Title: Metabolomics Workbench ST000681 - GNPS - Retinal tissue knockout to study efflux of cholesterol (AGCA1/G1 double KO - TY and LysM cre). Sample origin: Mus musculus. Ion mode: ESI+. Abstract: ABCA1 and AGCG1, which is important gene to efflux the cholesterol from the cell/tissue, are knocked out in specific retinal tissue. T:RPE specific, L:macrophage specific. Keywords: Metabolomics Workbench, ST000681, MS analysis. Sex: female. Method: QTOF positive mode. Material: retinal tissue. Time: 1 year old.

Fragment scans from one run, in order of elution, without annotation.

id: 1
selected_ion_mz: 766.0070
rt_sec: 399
mz: [700.5272, 613.5220, 754.5448, 337.2745, 364.2588, 559.5151, 551.5109, 692.5272, 625.5249, 327.2901, 460.2773, 266.2856]
intensity: [999, 426, 412, 401, 192, 173, 170, 127, 60, 43, 37, 33]

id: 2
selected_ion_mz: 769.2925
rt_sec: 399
mz: [628.5384, 184.0733, 700.5293, 613.5214, 754.5465, 337.2734, 766.5475, 625.5191, 551.5024, 185.0759, 559.5136, 692.5260, 364.2588, 760.5818, 627.5386, 580.5371, 624.5002, 761.5913, 327.2937, 323.2963, 722.5275, 767.1260]
intensity: [999, 841, 836, 332, 330, 294, 245, 178, 119, 118, 113, 99, 92, 81, 80, 56, 41, 40, 36, 36, 35, 33]

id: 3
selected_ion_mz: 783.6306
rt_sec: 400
mz: [769.5917, 628.5363, 184.0736, 700.5248, 754.5428, 613.5238, 724.4960, 766.5453]
intensity: [999, 347, 247, 120, 60, 48, 40, 34]

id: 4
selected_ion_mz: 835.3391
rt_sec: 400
mz: [184.0733, 185.0751, 832.9426, 125.0003, 786.6039, 184.8575, 184.9624]
intensity: [999, 197, 143, 64, 54, 36, 30]

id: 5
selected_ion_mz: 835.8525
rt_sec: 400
mz: [184.0731, 185.0750, 832.9431, 125.0001, 184.8569, 184.9641, 525.3761, 86.0977]
intensity: [999, 312, 227, 77, 58, 43, 38, 32]

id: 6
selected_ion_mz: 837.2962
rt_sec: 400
mz: [184.0737, 185.0766, 835.6085, 186.0783, 652.5398, 834.9377]
intensity: [999, 339, 234, 188, 88, 67]

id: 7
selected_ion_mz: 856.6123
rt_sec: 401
mz: [837.6147, 797.5124, 673.5190, 184.0740, 651.5327, 185.0769, 836.6110, 186.0788]
intensity: [999, 716, 617, 148, 74, 56, 43, 35]

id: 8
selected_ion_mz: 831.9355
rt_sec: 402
mz: [635.5414, 776.5613, 387.2869]
intensity: [999, 825, 33]

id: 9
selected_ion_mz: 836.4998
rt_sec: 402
mz: [184.0736, 185.0762, 651.5378, 186.0780, 833.9468, 125.0001, 776.5631, 832.5909, 635.5428]
intensity: [999, 443, 247, 212, 161, 49, 45, 41, 41]

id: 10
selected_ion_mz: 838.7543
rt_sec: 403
mz: [836.6116, 184.0738, 185.0770, 653.5483, 186.0780, 651.5374]
intensity: [999, 551, 197, 179, 130, 47]

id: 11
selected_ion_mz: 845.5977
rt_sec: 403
mz: [838.6191, 787.6072, 184.0734, 834.5956, 653.5500, 836.6132, 786.6052, 185.0775]
intensity: [999, 512, 158, 107, 70, 58, 43, 35]

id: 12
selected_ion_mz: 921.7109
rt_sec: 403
mz: [787.6040, 838.6144, 834.6028, 845.6559, 856.5870, 184.0736, 786.6016, 836.6069, 857.5887, 835.6016]
intensity: [999, 628, 370, 202, 152, 150, 76, 39, 37, 33]
